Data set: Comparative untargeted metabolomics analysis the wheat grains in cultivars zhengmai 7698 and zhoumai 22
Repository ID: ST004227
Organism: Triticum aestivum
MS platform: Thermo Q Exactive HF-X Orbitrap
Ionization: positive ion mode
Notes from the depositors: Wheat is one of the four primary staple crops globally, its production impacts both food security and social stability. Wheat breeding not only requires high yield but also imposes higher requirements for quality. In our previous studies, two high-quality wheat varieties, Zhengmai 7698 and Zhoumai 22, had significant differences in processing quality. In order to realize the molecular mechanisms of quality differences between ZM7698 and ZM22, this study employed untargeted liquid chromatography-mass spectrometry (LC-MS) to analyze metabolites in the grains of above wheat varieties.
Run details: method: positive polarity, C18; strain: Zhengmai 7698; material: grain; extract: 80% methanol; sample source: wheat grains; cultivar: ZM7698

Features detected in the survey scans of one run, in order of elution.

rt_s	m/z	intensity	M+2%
532	368.2768	1.8e7	-
532	782.4738	1.2e7	-
532	313.2735	4.1e6	-
532	194.1150	3.7e6	-
533	760.4884	1.8e7	-
533	677.3711	1.7e7	-
533	278.1455	8.9e6	-
533	607.3060	6.3e6	-
533	499.3247	5.2e6	-
533	601.2889	5.2e6	-
533	481.3646	5.0e6	-
533	337.2346	5.0e6	-
533	555.2929	4.3e6	-
533	649.4488	3.4e6	-
534	411.7691	1.8e7	-
534	304.2628	6.1e6	-
534	362.1998	1.9e7	-
534	463.3179	1.2e7	-
534	316.2036	6.7e6	-
534	362.9261	5.8e6	-
534	368.2170	5.6e6	-
534	504.3055	5.0e6	-
535	243.2107	1.1e7	-
535	513.3186	1.0e7	-
535	876.5593	5.1e6	-
535	613.4068	1.9e7	9
535	429.3185	1.2e7	-
535	553.2973	1.2e7	-
535	531.2566	1.1e7	-
535	467.3499	7.9e6	-
535	441.3359	7.0e6	-
535	783.4780	5.4e6	-
535	413.3021	4.4e6	-
536	473.3442	9.0e6	-
536	430.9136	7.7e6	-
536	266.2476	5.4e6	-
537	348.2870	2.0e7	-
537	575.2826	8.0e6	-
537	288.2295	2.1e7	-
538	285.2421	2.0e7	-
538	553.2558	1.4e7	-
538	461.3019	1.1e7	-
538	406.1873	5.8e6	-
538	483.3448	3.8e6	-
538	221.5989	3.6e6	-
538	439.3200	3.4e6	-
538	791.4030	3.3e6	-
538	387.2051	2.2e7	-
538	393.2218	8.0e6	-
538	303.2524	7.4e6	-
538	170.1539	6.3e6	-
538	212.2010	5.1e6	-
538	591.4406	4.2e6	-
538	371.2284	4.2e6	-
538	156.1383	3.9e6	-
538	618.2269	3.9e6	-
538	273.2214	3.6e6	-
538	354.1721	3.6e6	-
538	322.2232	3.4e6	-
538	537.3822	3.2e6	-
539	507.4882	2.6e7	8
539	344.2169	1.4e7	-
539	578.4751	6.9e6	-
539	184.1696	6.4e6	-
539	135.1167	5.8e6	-
539	354.2492	5.7e6	-
539	370.2260	5.3e6	-
539	297.7238	4.6e6	-
539	142.1226	4.5e6	-
539	746.2824	4.5e6	-
539	324.2210	4.5e6	-
539	292.2032	4.3e6	-
539	740.2670	4.0e6	-
539	163.1480	3.8e6	-
539	121.1012	3.4e6	-
539	516.3058	2.2e7	-
539	494.3236	1.8e7	-
539	198.1853	7.5e6	-
539	678.2971	7.0e6	-
539	255.2449	5.7e6	-
539	289.2326	4.4e6	-
540	604.2916	1.2e7	-
540	353.2682	9.9e6	-
540	104.1073	7.4e6	-
540	1301.9008	7.0e6	105
540	487.2126	5.4e6	-
540	1041.5879	5.2e6	-
540	619.3093	5.1e6	-
540	673.4352	4.9e6	-
540	1019.6074	4.8e6	-
540	518.2893	4.7e6	-
540	128.1070	4.7e6	-
540	406.2667	4.7e6	-
540	558.2951	3.3e6	-
541	483.2479	2.6e7	-
541	184.0733	2.5e7	-
541	590.2438	1.3e7	-
541	258.6232	1.2e7	-
541	516.2389	1.1e7	-
541	658.2307	1.0e7	-
541	460.2817	8.7e6	-
541	473.1970	8.3e6	-
541	276.2450	6.4e6	-
541	641.2666	4.6e6	-
541	584.2260	4.6e6	-
541	999.5402	4.6e6	-
541	726.2180	4.0e6	-
541	1281.8359	3.8e6	103
541	385.2432	3.8e6	-
541	459.3463	3.3e6	-
541	670.4299	3.3e6	-
541	649.4038	3.2e6	-
541	1303.8200	3.2e6	76
541	619.2845	7.6e6	-
541	672.2789	3.6e6	-
541	529.2794	3.5e6	-
541	650.4090	3.3e6	-
542	374.3026	1.8e7	-
542	221.6022	4.9e6	-
542	439.2220	4.8e6	-
542	392.3131	4.5e6	-
542	649.4486	4.4e6	-
542	276.1915	3.4e6	-
542	546.3197	5.4e6	-
542	537.8118	4.2e6	-
542	663.3358	4.0e6	-
542	884.5242	3.3e6	-
543	278.1455	2.5e7	-
543	607.3060	1.9e7	-
543	522.2817	1.7e7	-
543	601.2886	1.5e7	-
543	534.3631	7.5e6	-
543	149.1324	4.3e6	-
543	553.4704	3.3e6	-
544	355.2839	2.2e7	-
544	376.3183	2.2e7	-
544	514.2901	1.7e7	-
544	245.2262	1.6e7	-
544	492.3080	1.5e7	-
544	555.2929	8.9e6	-
544	1320.8797	7.8e6	102
544	561.3010	7.0e6	-
544	566.2465	6.9e6	-
544	623.2705	6.5e6	-
544	605.4228	6.3e6	-
544	443.3514	6.0e6	-
544	499.3247	4.8e6	-
544	668.9270	4.5e6	-
544	536.3097	4.1e6	-
544	242.2477	2.0e7	-
544	264.2297	1.1e7	-
544	517.3705	7.4e6	-
544	561.3970	6.8e6	-
544	404.7655	4.0e6	-
544	347.1717	4.0e6	-
545	809.5754	8.6e6	-
545	747.4920	7.7e6	-
545	610.5762	4.9e6	-
545	371.1623	3.7e6	-
545	703.3868	1.4e7	-
545	467.2974	1.2e7	-
545	413.2657	5.4e6	-
545	393.2726	4.5e6	-
546	253.2138	3.7e6	-
546	481.2926	3.3e6	-
546	306.2789	2.3e7	-
546	439.3544	3.4e6	-
547	528.3058	1.2e7	-
547	506.3246	8.7e6	-
547	297.2396	6.0e6	-
548	531.2692	2.0e7	-
548	611.3908	8.5e6	-
548	341.2658	5.5e6	-
548	335.2557	4.6e6	-
548	553.2508	1.6e7	-
548	339.1574	1.5e7	-
548	603.3344	1.2e7	-
548	158.9640	9.4e6	-
548	868.5332	5.6e6	-
548	499.1277	4.1e6	-
549	421.3435	2.5e7	-
549	476.2743	1.9e7	-
549	399.3617	1.4e7	-
549	940.5259	1.0e7	-
549	454.2922	8.7e6	-
549	313.2733	8.2e6	-
549	498.2565	5.3e6	-
549	934.5077	5.3e6	-
549	745.4770	1.9e7	-
549	806.0589	1.2e7	-
549	866.5206	9.1e6	-
549	820.5233	8.4e6	-
549	1196.3365	5.6e6	-
549	822.5383	4.8e6	-
549	802.0432	4.6e6	-
549	748.4951	3.9e6	-
549	625.2618	3.5e6	-
550	805.0520	1.3e7	-
550	451.3540	9.9e6	-
550	403.3567	7.5e6	-
